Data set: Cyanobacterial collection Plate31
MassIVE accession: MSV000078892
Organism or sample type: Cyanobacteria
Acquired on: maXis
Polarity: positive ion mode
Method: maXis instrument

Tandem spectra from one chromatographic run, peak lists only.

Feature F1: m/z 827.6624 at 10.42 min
178.1247 6
233.1325 7
273.1411 6
281.1223 6
296.2498 8
302.7005 6
322.2409 6
336.2504 15
337.2509 7
381.3349 9
465.3698 6
490.2822 7
514.3861 100
515.3884 37
516.3376 6
516.3956 7
516.4418 7
534.4458 8

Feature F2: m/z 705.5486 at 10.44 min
226.9516 17
265.1936 12
318.2404 47
336.2459 14
337.2424 12
362.9145 12
380.2473 9
409.2382 12
410.2852 41
411.2878 16
413.2645 11
430.9167 11
537.3770 9
569.4349 9
643.4910 9
702.5236 11
703.5079 19
705.5385 100

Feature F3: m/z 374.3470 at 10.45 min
91.0580 79
103.0598 67
108.0818 70
133.0909 75
140.0499 70
142.9619 70
147.0286 76
148.1078 70
159.1088 71
172.1039 78
239.1539 67
245.2462 100
255.7793 79
265.1903 70
268.8914 67
297.1236 73
308.2587 78
318.2480 86

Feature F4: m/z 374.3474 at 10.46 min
100.0495 80
107.0704 64
115.0582 64
139.0602 69
140.1490 79
143.0858 72
153.0548 100
164.0674 64
166.9761 64
191.1713 62
226.9475 62
251.2008 69
299.7575 67
305.1187 80
309.2836 80
310.8291 64
322.2372 69
359.3607 66

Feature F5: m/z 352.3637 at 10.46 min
115.0988 26
121.0783 28
156.1379 47
164.1082 28
174.1311 27
184.1728 26
198.1855 23
213.1939 24
227.2204 24
240.2295 29
268.2654 23
268.8035 26
283.2786 24
312.2483 24
313.7447 33
350.2689 100
350.3259 29
350.7544 25

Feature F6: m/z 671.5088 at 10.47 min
107.0848 20
166.0849 18
255.2164 24
318.2426 48
336.2533 100
338.3454 21
358.2299 19
459.3270 24
526.4158 22
542.4074 19
542.4403 20
554.4203 17
596.3815 33
597.4012 17
610.4647 20
668.4359 26
669.4236 23
669.4985 76

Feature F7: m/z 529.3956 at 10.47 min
147.9327 7
193.8693 6
198.1042 5
213.1881 6
247.7900 5
278.2531 5
287.1574 8
312.2446 6
315.1952 5
316.2207 5
318.2410 100
333.2034 12
336.2498 10
429.0021 5
446.3599 67
459.3393 7
461.4111 5
527.3680 7

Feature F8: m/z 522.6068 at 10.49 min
117.0261 24
172.1327 23
191.0994 24
238.1329 21
270.3153 44
272.3319 25
275.1935 21
289.1940 21
302.2741 22
304.2195 39
399.2701 22
416.0335 24
442.5112 24
452.3112 22
460.3890 24
520.4018 100
520.5625 31
520.6013 35

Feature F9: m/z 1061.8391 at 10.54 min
318.2352 2
334.2372 2
534.4130 26
535.4146 15
536.4224 3
548.3695 2
550.3844 100
551.3885 31
552.3832 10
553.3903 6

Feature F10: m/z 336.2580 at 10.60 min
54.0356 32
95.0883 37
135.1179 55
144.1045 36
148.1462 32
149.1338 49
156.1335 34
165.1582 35
166.1675 34
177.1702 33
196.9999 32
207.2130 36
212.2037 52
216.2040 40
238.2263 32
239.1518 40
292.8792 36
321.3153 100

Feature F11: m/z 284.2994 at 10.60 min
75.9219 51
137.0636 58
175.0336 62
194.0112 91
200.2028 57
228.2317 93
275.1552 75
282.2345 100

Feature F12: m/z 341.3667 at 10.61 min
113.8449 11
130.1600 22
158.1519 13
196.1209 14
206.1944 12
210.2170 15
228.2341 55
229.2401 11
254.2833 12
266.1515 13
280.0762 13
283.2828 11
284.2957 80
285.3018 11
299.2968 12
338.3418 12
339.3501 29
341.3622 100

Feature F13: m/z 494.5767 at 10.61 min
158.9644 71
170.1133 60
177.1782 100
179.0694 63
221.1489 62
256.2452 63
277.8059 77
295.2444 58
363.7933 62
379.7870 68
424.8214 91
425.8926 71
429.9313 88
455.0052 69
457.3346 66
460.4084 82
491.3622 65
492.5457 60

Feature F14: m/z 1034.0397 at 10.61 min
178.0508 6
296.2617 13
301.1659 5
463.2997 5
518.4363 27
519.4401 12
520.3974 19
520.4536 9
521.3986 9
522.5950 100
523.6013 34
524.6067 11
525.5903 5
534.4157 48
535.4106 11
536.4176 10
758.5331 7
1031.6760 6

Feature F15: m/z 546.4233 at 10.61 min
135.0532 28
184.8871 25
223.1776 24
296.2585 24
302.2133 23
318.1996 24
318.2493 24
337.2971 27
346.1821 22
352.4310 25
388.3599 27
426.4021 32
428.3688 25
454.3517 25
458.3594 23
526.4269 36
544.4604 37
546.4194 100

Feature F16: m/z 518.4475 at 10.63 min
89.0897 45
155.1916 36
165.1317 35
172.1274 37
183.0559 36
184.0670 32
184.0994 38
213.1352 54
221.1233 35
239.1402 66
240.1240 37
298.2630 61
300.1872 32
302.2679 100
303.2719 66
345.6804 32
370.7289 39
432.3505 41

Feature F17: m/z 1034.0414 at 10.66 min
62.0044 7
182.1485 7
198.9747 8
233.8177 7
296.2571 22
362.9318 10
417.2780 7
518.4346 24
519.4447 29
520.3878 20
522.5933 100
523.5945 41
524.6061 13
534.4064 32
535.4102 19
600.2014 7
717.4967 9
757.5201 8

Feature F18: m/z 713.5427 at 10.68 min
160.0718 22
233.1865 12
243.9385 12
275.1768 12
318.2469 16
320.2554 13
358.2303 16
383.3010 14
472.3367 12
643.5042 28
644.5023 19
645.5115 100
646.5129 27
647.4980 14
647.5311 16
711.4763 37
711.5799 15
713.5381 76

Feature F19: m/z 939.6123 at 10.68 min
183.0990 24
226.9483 35
239.1874 30
296.2610 36
307.1864 34
310.2391 26
318.2316 43
340.2625 24
362.9206 33
379.2886 25
381.2330 33
415.1756 30
532.4693 27
534.4151 100
535.4062 65
883.0212 25
937.5753 41
937.6296 30

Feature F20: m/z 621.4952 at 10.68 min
108.9960 13
151.1105 12
182.0771 16
209.1894 14
223.1652 14
282.2415 15
296.2581 24
308.2594 19
344.2942 15
446.3638 14
457.3298 15
530.4166 100
531.4173 43
534.4087 30
535.4051 18
603.5032 55
604.5154 39
619.4268 14

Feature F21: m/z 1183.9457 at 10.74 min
534.5181 100
535.5214 27
536.5225 8
645.6185 2
671.6287 14
672.6345 8
673.6373 3
676.5938 2

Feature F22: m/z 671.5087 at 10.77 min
74.9158 29
161.1161 48
318.2421 91
348.2466 30
376.2367 38
431.3198 100
432.3289 56
526.4160 34
534.4163 46
535.4169 64
554.4262 67
600.4197 29
600.4604 30
601.4586 31
656.5423 30
667.5109 28
668.5076 33
669.4863 70

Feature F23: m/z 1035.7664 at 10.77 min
216.0981 7
226.9510 9
296.2614 25
318.2452 6
361.2423 6
393.3401 7
507.3238 7
520.3892 14
521.6061 6
522.5977 100
523.5984 52
524.5994 12
534.4155 32
535.4161 8
537.1979 6
690.3427 6
758.5373 11
1034.0134 12

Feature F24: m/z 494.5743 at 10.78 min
121.1024 57
142.0948 55
209.0962 75
213.0342 77
239.1635 60
242.2460 57
245.7674 62
326.1613 75
343.8376 60
455.3056 61
457.6613 55
463.2815 66
471.8236 70
474.8546 60
491.3916 98
492.4688 61
492.5314 100
492.5616 83

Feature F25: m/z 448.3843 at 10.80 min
139.1096 10
158.9635 9
159.0212 10
175.1492 8
177.0882 9
179.0318 10
185.1358 9
191.1165 8
226.9525 8
229.0242 9
231.1132 11
242.9364 8
278.7582 8
329.2923 9
331.2708 8
389.2381 10
445.3516 7
448.3783 100

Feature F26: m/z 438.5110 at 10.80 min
142.9931 52
182.0133 80
185.8894 56
186.2233 57
232.9017 57
242.2761 54
283.1851 52
296.2513 82
301.1791 65
364.2939 65
371.1648 100
374.9343 54
377.6870 47
382.2609 46
418.3925 49
435.2953 49

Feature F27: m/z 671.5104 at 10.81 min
246.1551 9
317.2342 8
318.2424 29
319.2471 7
320.2569 9
431.3232 14
432.3320 7
453.3350 9
455.3510 8
497.3223 7
526.4241 19
554.4188 100
555.4210 23
556.4235 8
572.4376 8
598.4081 71
599.4060 31
600.4208 13

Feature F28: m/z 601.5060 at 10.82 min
163.0748 8
175.0780 8
249.1892 9
254.2489 30
318.2401 43
348.2539 45
349.2504 10
406.3452 12
446.3599 20
447.3666 10
528.4055 17
530.4246 29
531.4171 11
532.4230 10
534.4112 100
535.4125 46
536.4108 13
599.4786 17

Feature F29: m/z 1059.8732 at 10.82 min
534.4147 100
535.4155 31
536.4236 8
548.4304 89
549.4322 33
550.3869 10
550.4336 8
551.3915 2

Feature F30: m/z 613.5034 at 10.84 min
78.9774 19
217.1277 17
296.2543 18
318.1753 17
318.2411 100
332.2544 21
360.2368 19
373.2994 19
460.3592 21
498.3989 22
499.4081 17
514.4201 48
515.4220 24
540.4046 19
548.4203 30
610.4395 19
611.4298 36
611.4686 53

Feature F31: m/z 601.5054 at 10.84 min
296.2572 8
308.2552 9
310.2726 8
318.2360 26
319.2385 9
348.2509 17
349.2529 8
372.2549 7
446.3536 23
447.3548 16
530.4120 12
531.4249 10
532.4219 10
534.4113 100
535.4131 32
584.5204 7
599.4280 12
599.4697 11

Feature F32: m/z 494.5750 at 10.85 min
116.0559 58
173.9751 58
200.0855 49
200.1531 60
226.9539 100
235.7608 49
242.2808 52
265.1208 57
270.2794 63
295.2348 63
318.0026 73
318.2325 50
394.4355 51
438.2910 69
455.3248 56
491.3784 52
492.3130 53
492.5367 55

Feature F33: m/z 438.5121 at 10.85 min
214.2532 77
242.2837 72
291.7707 75
329.2249 63
361.3382 72
368.2333 100
391.1262 70
399.1929 67
419.3971 74
433.1646 67

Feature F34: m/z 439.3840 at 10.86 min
132.0891 68
157.8898 66
182.1726 73
187.1079 61
215.2456 73
242.2818 69
243.9339 77
284.3558 76
288.3533 100
306.8811 63
320.3544 90
363.2958 66
397.1943 82
405.3951 65
412.4500 79
419.3883 98
420.3896 71
436.3879 69

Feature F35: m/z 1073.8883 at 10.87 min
534.4101 12
535.4127 7
548.4246 100
549.4269 44
550.4281 7
560.4260 3
562.4365 3
564.4051 3
566.3997 2

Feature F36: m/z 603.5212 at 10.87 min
182.0765 7
223.1648 10
226.9437 7
275.1587 6
296.2583 10
310.2699 8
312.2473 7
318.2347 32
349.2536 6
445.3261 6
446.3575 19
530.4144 15
531.4282 8
532.4360 9
534.4075 100
535.4124 25
536.4162 13
601.4735 14

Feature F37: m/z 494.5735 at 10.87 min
112.0036 79
172.1194 90
175.1053 68
225.1234 70
225.1950 84
226.9497 90
270.2551 76
271.0671 92
299.2038 71
301.9919 71
308.8191 92
345.0644 71
401.0829 81
402.2316 78
422.1502 73
457.3633 76
475.4042 73
491.3867 100

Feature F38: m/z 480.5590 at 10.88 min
111.1270 72
130.1588 83
152.0702 76
204.0562 100
228.2306 67
256.2674 74
270.3140 69
360.3241 85
365.1607 76
374.2143 96
408.8485 67
415.3815 78
477.4083 85
478.7875 72
479.0314 93

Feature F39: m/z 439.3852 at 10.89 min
153.0227 50
180.1597 60
188.0771 49
214.2569 100
242.2851 59
259.1804 49
267.8318 60
284.3380 49
343.1695 54
345.8810 52
352.9755 52
371.1666 86
380.4143 67
382.7118 57
400.3651 60
409.4678 66
415.4092 50
437.3358 78

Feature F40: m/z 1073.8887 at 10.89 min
366.2677 2
439.3723 2
534.4112 10
535.4201 4
547.0502 2
548.4293 100
549.4333 42
550.4371 12
560.4223 4
561.4251 4
564.4105 6
565.4250 2

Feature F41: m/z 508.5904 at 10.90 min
51.9033 6
108.0694 6
109.1001 16
148.1118 6
149.1357 7
163.1738 12
169.1484 7
170.1231 12
179.1795 10
197.1923 14
223.1735 6
268.2946 7
278.2497 15
290.0852 6
296.2016 7
296.2593 100
433.3618 7
441.2870 15

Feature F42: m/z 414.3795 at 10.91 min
133.0597 93
145.1550 68
204.1387 64
208.8460 80
240.2329 71
267.0122 70
268.0865 77
283.3024 75
288.0960 70
301.1359 71
332.3948 75
337.2491 100
344.1183 80
355.3845 84
373.1485 75
387.8966 73
407.2485 91
412.3446 73

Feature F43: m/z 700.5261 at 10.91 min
77.9907 9
226.9556 13
318.2391 20
324.8940 9
332.2503 12
336.2432 10
390.3070 13
405.2633 100
406.2615 30
407.2797 11
424.2917 9
425.3172 10
430.9111 17
447.3193 10
504.3278 10
629.4786 12
690.1550 9
698.4946 12

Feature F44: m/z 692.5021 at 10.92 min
279.2537 20
291.1963 51
292.1987 31
296.2565 43
297.2632 37
303.1720 21
318.2411 100
319.2392 26
364.2484 26
364.2876 42
365.2443 21
378.2657 28
397.2398 21
598.4143 22
625.5010 27
688.5382 29
689.5393 53
690.5313 62

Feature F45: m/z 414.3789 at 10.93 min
121.1453 58
129.9648 55
140.9831 55
180.7886 58
245.1701 65
259.2254 58
301.1729 66
301.2109 99
302.1997 61
311.1997 62
336.3183 46
347.2730 75
394.3073 72
410.9166 61
412.3865 100

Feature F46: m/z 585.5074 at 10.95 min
160.8645 22
198.2299 22
211.1944 20
284.2132 30
296.3224 100
297.3315 26
302.2460 41
307.3389 20
318.3127 29
320.2524 32
361.3543 22
375.3458 23
393.3369 28
449.4379 21
465.4846 22
511.5204 28
529.5417 30
582.5612 25

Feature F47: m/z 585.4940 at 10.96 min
93.0903 26
211.1953 25
227.0011 35
248.1836 29
277.3294 29
278.3127 30
296.3198 100
318.2760 35
318.3105 39
320.2486 29
330.2739 25
375.3420 25
375.3865 39
427.4215 31
460.4779 26
529.5479 36
530.5657 34
583.6088 48

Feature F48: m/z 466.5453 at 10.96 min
109.1251 43
187.0698 48
205.1922 45
217.0485 59
224.2863 42
295.1617 48
296.3177 100
297.3268 43
302.0993 45
310.8978 39
327.2728 38
348.3828 44
397.3246 49
425.4304 40
463.3911 44
463.4940 90
464.3857 41
464.4719 55

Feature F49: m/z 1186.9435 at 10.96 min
366.2961 2
485.1584 2
534.5240 42
535.5271 16
536.5308 4
548.5451 100
549.5487 37
550.5483 7
553.5421 2
660.6432 3
661.6132 41
662.6160 14
663.6216 5
664.6303 4
673.6680 3
674.6856 3
676.6375 3
677.6583 3

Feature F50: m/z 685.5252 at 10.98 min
130.9697 17
190.1229 22
289.1823 24
296.2636 19
297.2617 19
318.2433 26
320.2603 21
321.2595 21
388.2462 100
515.2483 24
516.2468 25
554.4178 25
586.4474 30
612.4302 19
653.4604 22
655.5063 21
682.4789 19
683.4622 40

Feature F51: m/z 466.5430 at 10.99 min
96.0825 74
140.9892 67
142.1258 79
181.1926 74
203.0681 71
226.9478 74
233.1510 71
246.8920 67
271.0993 69
296.2692 90
321.1097 74
329.6537 81
366.3710 74
381.4599 91
422.2730 72
447.0205 81
463.3881 71
464.4064 100

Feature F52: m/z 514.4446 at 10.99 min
179.1762 8
197.1901 10
243.9313 9
278.2498 12
279.2570 8
296.2581 100
297.2628 24
347.2488 6
384.3007 9
385.2823 14
386.2902 6
404.3036 6
440.3607 18
441.3497 77
442.3492 30
443.3470 8
459.3596 43
460.3604 25

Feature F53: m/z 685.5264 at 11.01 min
193.1015 50
226.9502 53
302.1980 49
303.1779 55
314.3155 50
324.2977 48
332.2115 57
388.2379 100
404.2369 52
445.3472 50
472.3328 52
516.2410 56
554.4375 66
614.4879 62
619.4756 56
671.4796 54
683.4429 83
683.4949 94

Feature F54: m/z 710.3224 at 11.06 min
146.1767 6
182.1929 3
185.2390 4
203.2366 5
263.2740 7
275.2689 3
304.3617 4
318.3715 100
319.3753 22
320.3773 4
336.3777 3
397.4011 3
400.4038 3
614.7297 4
626.7538 4
640.7177 4
708.6004 40
708.8221 5

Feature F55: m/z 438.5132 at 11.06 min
124.1416 69
146.1806 54
179.2146 46
211.2140 66
231.7503 51
256.1301 52
265.1345 53
309.0785 45
327.6957 53
341.7086 46
358.3021 47
366.0567 45
371.3237 54
371.4541 52
408.4008 47
415.9946 61
423.4290 44
435.5074 100

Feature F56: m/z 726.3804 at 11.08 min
217.1495 5
296.3588 4
318.3018 4
336.3247 4
416.3652 4
461.3073 4
529.4913 4
545.3696 54
546.3684 19
547.3802 7
573.3713 19
574.3743 7
605.4026 100
606.4059 34
607.4058 7
659.6486 4
685.5753 4
686.5816 4

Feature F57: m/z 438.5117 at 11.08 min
122.1283 69
193.8372 86
268.3308 100
273.7043 81
277.0237 81
277.2755 78
296.3280 92
325.8870 80
345.8082 69
371.2320 90
372.2451 69
390.0921 75
408.4375 76
418.3115 83
419.4399 69
422.3801 97
435.4428 81
436.4818 76

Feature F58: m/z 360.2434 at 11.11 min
93.8633 43
97.0070 57
119.0868 39
123.0856 37
129.0697 81
139.0477 45
140.0496 41
148.1095 70
152.0509 100
158.9637 38
166.0692 39
169.0497 36
276.1758 50
285.9268 37
318.2429 56
320.2815 36
328.2102 75
358.2237 37

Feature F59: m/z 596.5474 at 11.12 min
147.0090 15
165.1726 16
179.1829 20
222.1514 14
226.9534 19
296.2572 97
297.2581 31
316.2248 23
321.1860 20
334.2355 14
341.2285 16
457.4000 15
492.5619 18
497.2795 100
498.2836 57
499.2818 18
576.4115 15
594.4380 32

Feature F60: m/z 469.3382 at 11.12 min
129.0719 10
159.9153 10
166.9859 9
172.1169 8
184.8779 9
186.0977 10
189.0195 9
212.2267 8
219.7581 11
295.2152 9
329.1502 10
332.9669 8
374.8596 8
466.3047 11
466.5350 87
467.2163 9
467.3716 100
467.5326 90
